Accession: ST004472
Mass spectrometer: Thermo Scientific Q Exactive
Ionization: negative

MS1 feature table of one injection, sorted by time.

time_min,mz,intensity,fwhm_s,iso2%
11.87,252.978,5.2e4,30,-
11.87,224.056,5.1e4,11,-
11.90,96.009,5.9e4,23,-
11.90,232.924,5.1e4,14,-
11.90,209.934,4.1e4,23,-
11.92,165.019,2.9e5,13,-
11.92,139.999,6.6e4,10,-
11.92,122.025,5.5e4,26,-
11.92,127.001,4.1e4,24,-
11.94,99.006,2.8e5,33,-
11.94,201.049,8.7e4,17,-
11.94,188.905,6.1e4,21,-
11.94,286.912,6.0e4,14,-
11.94,232.979,6.0e4,30,-
11.94,136.863,4.5e4,14,-
11.94,101.981,4.4e4,17,-
11.97,278.000,2.4e5,30,-
11.97,181.009,1.5e5,17,-
11.97,196.994,1.5e5,24,-
11.97,236.953,1.5e5,20,-
11.97,313.931,8.3e4,14,-
11.97,143.991,7.8e4,21,-
11.97,320.047,5.2e4,13,-
11.97,272.883,4.9e4,13,-
11.99,187.097,1.3e5,9,-
11.99,204.970,7.7e4,16,-
11.99,246.981,5.8e4,21,-
12.04,348.139,3.5e5,13,-
12.04,347.140,1.2e5,7,-
12.04,140.963,7.7e4,35,-
12.07,116.972,1.8e5,24,-
12.07,192.958,4.7e4,16,-
12.09,117.037,1.8e5,4,-
12.09,285.001,1.7e5,7,-
12.09,160.089,1.3e5,18,-
12.09,225.054,1.1e5,6,-
12.09,283.141,9.1e4,13,-
12.09,118.969,6.6e4,28,-
12.09,193.910,4.8e4,21,-
12.09,118.979,4.6e4,9,-
